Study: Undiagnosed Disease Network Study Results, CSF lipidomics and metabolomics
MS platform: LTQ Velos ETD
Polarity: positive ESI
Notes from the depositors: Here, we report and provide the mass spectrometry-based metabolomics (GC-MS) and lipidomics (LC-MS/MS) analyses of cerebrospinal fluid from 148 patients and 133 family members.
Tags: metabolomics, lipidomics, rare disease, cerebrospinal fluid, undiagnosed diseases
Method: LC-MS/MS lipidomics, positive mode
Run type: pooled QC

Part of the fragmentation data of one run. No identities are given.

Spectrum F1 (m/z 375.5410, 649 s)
mass	RA
90.126	100
319.109	57
184.078	26
287.313	21
168.052	20
324.273	19
148.937	19
140.957	19
313.857	19
127.000	18
255.717	17

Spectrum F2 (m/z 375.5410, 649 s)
mass	RA
357.430	100
358.265	32
359.059	17
340.415	8
264.327	7
276.294	7
259.167	7
319.226	7
317.246	6
315.079	6
316.059	6
168.215	6
279.312	6
270.319	5
183.171	5
308.383	5
292.253	5
339.161	5
335.135	4
184.169	4
331.369	4
366.883	4

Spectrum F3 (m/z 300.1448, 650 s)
mass	RA
283.094	100
282.169	52
241.227	12
254.209	10
239.989	8
268.261	7
265.251	7
263.957	6
267.312	5
135.111	5
266.331	5
255.234	4
281.191	4
212.192	4

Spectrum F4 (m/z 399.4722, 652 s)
mass	RA
299.163	100
358.419	63
381.293	28
311.248	23
199.085	18
382.279	8
353.302	7
255.238	6
341.315	6
300.162	6
339.170	6
267.084	5
376.460	5
343.225	4
269.174	4
325.264	3
253.174	3
225.142	3
363.202	3
296.285	3
354.714	3
195.191	2

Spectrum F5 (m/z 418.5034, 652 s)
mass	RA
376.457	100
377.461	23
357.440	21
116.053	16
172.116	8
375.448	6
98.975	4
358.376	2
358.357	2

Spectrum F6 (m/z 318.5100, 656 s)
mass	RA
143.163	100
108.126	59
110.133	57
159.165	51
175.169	42
124.161	42

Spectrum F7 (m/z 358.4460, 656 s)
mass	RA
130.123	100
116.053	67
269.248	38
278.014	19
113.922	18
251.312	16
254.272	16
247.168	15
150.189	13

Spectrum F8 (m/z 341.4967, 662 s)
mass	RA
323.142	100
209.104	39
281.084	27
285.183	22
283.092	20
223.070	17
257.188	17
271.109	17
181.042	15
237.080	15
184.947	15
74.028	14
123.082	13
295.096	13
239.156	13
305.297	12
253.137	12
255.135	12
267.222	11
171.027	11
183.116	11
137.142	11

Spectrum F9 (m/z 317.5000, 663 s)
mass	RA
127.135	100
149.152	44
123.975	37
135.152	28
243.214	26

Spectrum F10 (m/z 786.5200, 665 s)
mass	RA
768.421	100
705.190	98
769.442	97
468.143	77
727.758	71
726.631	57
728.641	57
702.180	54
568.234	52
750.292	47
742.332	42
701.249	37
636.226	35
311.291	34
500.964	33
751.622	32
670.313	26
428.339	25
467.108	25
598.260	25
731.210	23
729.435	23

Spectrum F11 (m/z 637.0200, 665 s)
mass	RA
581.243	100
525.182	41
329.244	38
330.247	34
393.088	20
337.026	8
469.118	6
353.189	3
331.251	3
371.745	2
525.340	2
149.086	2
186.022	2
417.288	2

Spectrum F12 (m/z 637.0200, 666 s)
mass	RA
581.292	100
628.956	23
619.501	9
329.268	8
330.230	7
577.142	4
525.280	3
618.577	3
506.993	2

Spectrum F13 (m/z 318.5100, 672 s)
mass	RA
111.131	100
175.219	17
122.099	14
79.114	14
108.132	11
252.159	9
126.120	9
301.211	7
165.181	7
187.200	6
125.150	4
284.739	4
99.121	4
123.104	4

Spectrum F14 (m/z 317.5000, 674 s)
mass	RA
111.128	100
94.132	33
298.846	18
256.992	10
205.254	9
79.115	7
259.051	6
271.296	6
187.232	5
245.267	5
197.219	4
299.679	4

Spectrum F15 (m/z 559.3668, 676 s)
mass	RA
559.359	100
541.314	93
542.349	37
503.315	24
501.354	22
499.211	21
500.668	12
485.197	10
313.092	10
371.168	10
515.282	9
523.498	8
474.069	8
241.022	8
498.511	8
550.254	7
473.303	7
524.264	7
527.233	6
255.131	5
253.252	5
550.890	5

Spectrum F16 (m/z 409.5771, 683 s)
mass	RA
109.119	100
376.793	51
108.102	7
110.131	2

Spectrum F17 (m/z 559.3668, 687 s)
mass	RA
503.184	100
541.470	12
542.296	8
504.174	6
499.196	5
540.514	3
523.482	3
483.277	2

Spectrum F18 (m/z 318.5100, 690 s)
mass	RA
95.132	100
111.149	92
300.348	22
157.137	12
207.180	10
301.228	10
276.110	8
142.153	7
228.807	7
227.269	7
122.143	6
261.093	5
203.100	5
293.168	5
169.137	4
125.026	4
170.067	4

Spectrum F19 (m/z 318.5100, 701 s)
mass	RA
111.148	100
301.224	37
207.233	25
157.144	22
300.171	20
159.135	13
169.059	7
170.198	7
242.956	7
287.696	7
109.064	6
141.129	6
282.057	5
161.192	5
281.032	5
80.059	5
274.793	5

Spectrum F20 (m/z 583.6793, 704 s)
mass	RA
565.055	100
525.546	92
547.075	74
566.219	56
523.244	46
524.558	34
219.148	33
339.134	30
509.297	27
553.269	27
395.418	19
538.441	19
495.127	19
467.355	18
453.144	17
498.360	17
362.980	17
567.518	16
551.430	15
528.383	15
539.312	15
443.335	14

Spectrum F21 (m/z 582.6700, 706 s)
mass	RA
565.392	100
564.473	84
524.403	47
546.283	38
522.390	30
526.223	28
523.299	26
525.212	21
547.044	20
497.360	19
539.388	14
574.048	14
481.078	13
354.341	13
538.319	12
544.186	11
441.355	10
498.268	10
520.262	10
495.360	10
540.264	9
267.033	9

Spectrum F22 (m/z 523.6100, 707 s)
mass	RA
206.112	100
205.106	80
164.124	62
224.145	55
163.117	48
223.139	26
207.118	19
204.100	10
505.606	7
191.112	6
133.085	5
192.119	5
504.598	5
162.111	5
192.097	5
163.095	4
164.102	4
134.091	4
191.090	3
523.615	3
136.106	2
173.079	2

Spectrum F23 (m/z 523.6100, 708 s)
mass	RA
224.149	100
490.712	76
223.159	48
206.126	47
504.657	44
205.123	37
462.687	32
207.102	10
164.124	9
163.122	9
204.138	6
225.143	4
464.311	3
192.170	2
191.171	2

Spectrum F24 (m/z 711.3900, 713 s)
mass	RA
653.366	100
693.394	7
667.342	7
626.286	6
650.877	4
651.679	4
505.327	4
703.132	3
694.466	2
623.599	2
385.369	2
459.368	2

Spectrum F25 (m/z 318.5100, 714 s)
mass	RA
95.119	100
111.149	84
306.342	39
174.987	34

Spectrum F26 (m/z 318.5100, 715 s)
mass	RA
301.261	100
95.088	22
109.107	18
81.032	13
249.280	13
221.210	13
263.308	11
137.151	10
235.235	10
165.191	9
135.156	8
157.056	7
149.070	7
121.153	6
175.181	5
205.260	5
191.119	5
83.115	5
93.037	5
219.181	5
169.151	5
231.180	5

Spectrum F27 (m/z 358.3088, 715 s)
mass	RA
358.309	100
358.369	12
357.149	7
358.152	2
357.434	2
358.071	1
357.275	1
358.231	1

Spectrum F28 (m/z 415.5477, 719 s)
mass	RA
115.061	100
172.103	14
397.198	5
116.077	4
355.010	2

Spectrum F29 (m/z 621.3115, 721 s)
mass	RA
565.236	100
509.195	35
335.181	17
271.221	15
241.194	9
433.179	6
279.118	5
215.142	4
453.188	3
565.882	3

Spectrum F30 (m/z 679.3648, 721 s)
mass	RA
662.525	100
661.609	57
634.808	18
415.013	15
621.328	13
537.414	12
353.274	11
435.308	9
527.688	8
643.342	6
549.371	6
459.988	6
551.894	5
451.194	5
336.341	3
513.115	3
419.039	3
175.157	3
